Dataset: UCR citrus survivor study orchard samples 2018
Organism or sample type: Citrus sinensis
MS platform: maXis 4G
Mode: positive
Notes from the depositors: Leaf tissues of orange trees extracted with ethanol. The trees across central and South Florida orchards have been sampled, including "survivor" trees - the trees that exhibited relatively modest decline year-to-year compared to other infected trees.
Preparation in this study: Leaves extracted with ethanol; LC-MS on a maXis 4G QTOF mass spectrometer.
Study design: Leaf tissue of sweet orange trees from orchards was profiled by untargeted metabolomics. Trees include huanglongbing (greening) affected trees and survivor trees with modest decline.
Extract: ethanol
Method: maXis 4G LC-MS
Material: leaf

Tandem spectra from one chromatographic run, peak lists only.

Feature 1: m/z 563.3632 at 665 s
mz 517.3227 intensity 1.00 / mz 459.2809 intensity 0.39 / mz 518.3235 intensity 0.30 / mz 222.1261 intensity 0.28 / mz 499.3126 intensity 0.25 /
mz 460.2839 intensity 0.20 / mz 207.1034 intensity 0.17 / mz 236.1428 intensity 0.17 / mz 519.3312 intensity 0.16 / mz 443.2472 intensity 0.16

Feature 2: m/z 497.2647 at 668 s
mz 497.2635 intensity 1.00 / mz 313.2737 intensity 0.11 / mz 267.0919 intensity 0.04 / mz 209.0808 intensity 0.04 / mz 223.0946 intensity 0.04 /
mz 81.0676 intensity 0.04 / mz 123.0409 intensity 0.04 / mz 309.1935 intensity 0.04 / mz 217.1093 intensity 0.03 / mz 335.1248 intensity 0.03

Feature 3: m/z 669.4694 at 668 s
mz 669.4711 intensity 1.00 / mz 667.4575 intensity 0.32 / mz 333.2039 intensity 0.21 / mz 345.2424 intensity 0.20 / mz 229.0848 intensity 0.19 /
mz 349.1393 intensity 0.10 / mz 334.2076 intensity 0.10 / mz 243.1702 intensity 0.09 / mz 346.2493 intensity 0.07 / mz 389.2251 intensity 0.07

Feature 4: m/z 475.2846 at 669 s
mz 313.1427 intensity 1.00 / mz 475.2834 intensity 0.83 / mz 314.1435 intensity 0.29 / mz 251.0699 intensity 0.26 / mz 472.2461 intensity 0.26 /
mz 257.0771 intensity 0.20 / mz 217.0482 intensity 0.17 / mz 271.0966 intensity 0.14 / mz 173.1292 intensity 0.11 / mz 215.1039 intensity 0.10

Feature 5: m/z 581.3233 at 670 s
mz 581.3239 intensity 1.00 / mz 265.0818 intensity 0.15 / mz 266.0854 intensity 0.02 / mz 579.4084 intensity 0.01 / mz 350.1352 intensity 0.01 /
mz 203.1057 intensity 0.01 / mz 349.1396 intensity 0.01 / mz 261.1859 intensity 0.01 / mz 267.0866 intensity 0.01 / mz 579.4610 intensity 0.01

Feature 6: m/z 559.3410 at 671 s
mz 541.3319 intensity 1.00 / mz 542.3318 intensity 0.56 / mz 279.1027 intensity 0.43 / mz 523.3181 intensity 0.18 / mz 317.1177 intensity 0.16 /
mz 333.1109 intensity 0.16 / mz 305.1153 intensity 0.15 / mz 251.1033 intensity 0.15 / mz 203.0339 intensity 0.11 / mz 280.1047 intensity 0.11

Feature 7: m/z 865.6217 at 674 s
mz 865.6202 intensity 1.00 / mz 863.5832 intensity 0.04 / mz 641.5054 intensity 0.04 / mz 427.3632 intensity 0.04 / mz 581.3563 intensity 0.04 /
mz 228.0382 intensity 0.03 / mz 581.3314 intensity 0.03 / mz 506.1908 intensity 0.03 / mz 282.0920 intensity 0.03 / mz 217.1191 intensity 0.03

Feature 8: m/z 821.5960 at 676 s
mz 821.5953 intensity 1.00 / mz 817.5555 intensity 0.04 / mz 485.3643 intensity 0.03 / mz 535.2883 intensity 0.03 / mz 221.1452 intensity 0.02 /
mz 818.5403 intensity 0.02 / mz 217.1195 intensity 0.02 / mz 245.0788 intensity 0.02 / mz 135.1183 intensity 0.02 / mz 223.0941 intensity 0.02

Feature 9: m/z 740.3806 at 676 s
mz 306.2797 intensity 1.00 / mz 203.0696 intensity 0.93 / mz 496.3033 intensity 0.74 / mz 337.2730 intensity 0.71 / mz 304.2640 intensity 0.65 /
mz 166.0493 intensity 0.60 / mz 232.0990 intensity 0.58 / mz 740.3769 intensity 0.39 / mz 335.2595 intensity 0.34 / mz 498.3176 intensity 0.34

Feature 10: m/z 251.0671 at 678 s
mz 251.0673 intensity 1.00 / mz 208.1123 intensity 0.15 / mz 165.0659 intensity 0.12 / mz 193.0814 intensity 0.11 / mz 163.0718 intensity 0.11 /
mz 113.0563 intensity 0.09 / mz 196.0680 intensity 0.09 / mz 205.1052 intensity 0.09 / mz 125.0201 intensity 0.09 / mz 82.9387 intensity 0.08

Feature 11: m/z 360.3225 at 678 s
mz 360.3237 intensity 1.00 / mz 295.9991 intensity 0.13 / mz 260.1799 intensity 0.12 / mz 341.2298 intensity 0.11 / mz 260.1653 intensity 0.11 /
mz 288.0132 intensity 0.10 / mz 157.0131 intensity 0.10 / mz 165.0873 intensity 0.10 / mz 259.1421 intensity 0.10 / mz 81.0682 intensity 0.09

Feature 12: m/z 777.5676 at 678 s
mz 777.5685 intensity 1.00 / mz 339.2867 intensity 0.12 / mz 615.4994 intensity 0.11 / mz 250.1545 intensity 0.09 / mz 337.2760 intensity 0.08 /
mz 217.1188 intensity 0.07 / mz 259.2074 intensity 0.06 / mz 196.1068 intensity 0.06 / mz 135.1130 intensity 0.05 / mz 181.0860 intensity 0.05
